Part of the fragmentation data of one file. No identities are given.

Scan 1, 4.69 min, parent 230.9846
VS [50-100%]: m/z 212.9741

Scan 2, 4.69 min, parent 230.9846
VS [50-100%]: m/z 212.9740
M [5-20%]: m/z 230.9872
W [0-5%]: m/z 184.9793

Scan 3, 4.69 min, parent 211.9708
VS [50-100%]: m/z 211.9708

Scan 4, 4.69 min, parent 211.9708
VS [50-100%]: m/z 211.9707
S [20-50%]: m/z 183.9758
M [5-20%]: m/z 104.0495	105.0573
W [0-5%]: m/z 122.0600	156.9648

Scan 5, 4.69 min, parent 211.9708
VS [50-100%]: m/z 211.9706
S [20-50%]: m/z 183.9757
M [5-20%]: m/z 104.0494	105.0573

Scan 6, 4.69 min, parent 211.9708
VS [50-100%]: m/z 211.9707
S [20-50%]: m/z 183.9758
M [5-20%]: m/z 104.0495	105.0573
W [0-5%]: m/z 120.0444	122.0600	156.9648

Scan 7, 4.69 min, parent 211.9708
VS [50-100%]: m/z 211.9707
S [20-50%]: m/z 183.9758
M [5-20%]: m/z 104.0495	105.0574

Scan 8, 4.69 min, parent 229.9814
VS [50-100%]: m/z 229.9814
S [20-50%]: m/z 211.9708	213.9687
W [0-5%]: m/z 212.9741	214.9719

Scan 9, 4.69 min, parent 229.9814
VS [50-100%]: m/z 211.9707
M [5-20%]: m/z 183.9758	229.9812

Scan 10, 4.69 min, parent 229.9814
VS [50-100%]: m/z 211.9707
M [5-20%]: m/z 183.9757	229.9812

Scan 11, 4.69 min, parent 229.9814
VS [50-100%]: m/z 211.9707
M [5-20%]: m/z 229.9811
W [0-5%]: m/z 183.9757

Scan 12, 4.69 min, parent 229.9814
VS [50-100%]: m/z 211.9708
M [5-20%]: m/z 183.9758	229.9813

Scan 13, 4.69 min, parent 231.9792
VS [50-100%]: m/z 213.9687
M [5-20%]: m/z 185.9738	231.9792
W [0-5%]: m/z 104.0495

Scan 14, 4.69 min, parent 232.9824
VS [50-100%]: m/z 214.9721
M [5-20%]: m/z 186.9772	232.9827

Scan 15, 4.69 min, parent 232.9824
VS [50-100%]: m/z 214.9720
M [5-20%]: m/z 186.9771	232.9825

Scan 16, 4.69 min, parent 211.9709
VS [50-100%]: m/z 211.9708
S [20-50%]: m/z 183.9759
M [5-20%]: m/z 104.0495	105.0574
W [0-5%]: m/z 78.0465	94.0652	120.0445	122.0601	156.9649

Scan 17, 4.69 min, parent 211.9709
VS [50-100%]: m/z 211.9710
S [20-50%]: m/z 183.9760
M [5-20%]: m/z 104.0497	105.0574

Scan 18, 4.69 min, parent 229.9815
VS [50-100%]: m/z 211.9708
M [5-20%]: m/z 183.9759	229.9813
W [0-5%]: m/z 104.0495

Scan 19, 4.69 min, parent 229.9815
VS [50-100%]: m/z 211.9709
M [5-20%]: m/z 183.9759	229.9815

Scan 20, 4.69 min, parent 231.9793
VS [50-100%]: m/z 213.9688
M [5-20%]: m/z 185.9738	231.9792
W [0-5%]: m/z 104.0495

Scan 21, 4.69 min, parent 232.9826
VS [50-100%]: m/z 214.9721
M [5-20%]: m/z 186.9773	232.9828

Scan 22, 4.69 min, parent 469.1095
VS [50-100%]: m/z 267.0549
M [5-20%]: m/z 469.1086

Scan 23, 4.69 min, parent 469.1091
VS [50-100%]: m/z 267.0546
S [20-50%]: m/z 469.1081

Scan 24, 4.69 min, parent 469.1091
VS [50-100%]: m/z 267.0547
M [5-20%]: m/z 469.1069

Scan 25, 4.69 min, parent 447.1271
VS [50-100%]: m/z 245.0728
S [20-50%]: m/z 219.0572	447.1273
M [5-20%]: m/z 201.0466	203.0622

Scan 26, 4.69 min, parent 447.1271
VS [50-100%]: m/z 245.0727
S [20-50%]: m/z 219.0571	447.1272
M [5-20%]: m/z 201.0464	203.0621

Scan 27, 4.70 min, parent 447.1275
VS [50-100%]: m/z 219.0573	245.0729
S [20-50%]: m/z 447.1275
M [5-20%]: m/z 201.0466	203.0623

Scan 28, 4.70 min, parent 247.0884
VS [50-100%]: m/z 219.0572
S [20-50%]: m/z 247.0884
M [5-20%]: m/z 159.0207

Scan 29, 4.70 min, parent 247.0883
VS [50-100%]: m/z 219.0571
S [20-50%]: m/z 247.0884
M [5-20%]: m/z 159.0207

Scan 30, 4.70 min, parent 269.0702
VS [50-100%]: m/z 247.0883	269.0702
M [5-20%]: m/z 248.0917

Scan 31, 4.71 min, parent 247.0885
VS [50-100%]: m/z 219.0573
S [20-50%]: m/z 247.0885
M [5-20%]: m/z 159.0208

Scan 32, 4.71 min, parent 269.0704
VS [50-100%]: m/z 269.0706

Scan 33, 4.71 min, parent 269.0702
VS [50-100%]: m/z 269.0701

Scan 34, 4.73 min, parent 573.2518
VS [50-100%]: m/z 573.2521
W [0-5%]: m/z 271.1150	343.1363	501.2310

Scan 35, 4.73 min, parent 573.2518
VS [50-100%]: m/z 573.2518
W [0-5%]: m/z 343.1364

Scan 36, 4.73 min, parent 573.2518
VS [50-100%]: m/z 573.2520
W [0-5%]: m/z 271.1154	343.1362	501.2310

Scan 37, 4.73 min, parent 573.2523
VS [50-100%]: m/z 573.2524
W [0-5%]: m/z 343.1362

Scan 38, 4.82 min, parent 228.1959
VS [50-100%]: m/z 228.1959

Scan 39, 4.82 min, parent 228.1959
VS [50-100%]: m/z 95.0855	109.1012	175.1482	193.1587
S [20-50%]: m/z 83.0855

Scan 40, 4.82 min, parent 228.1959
VS [50-100%]: m/z 95.0855	109.1012	175.1481
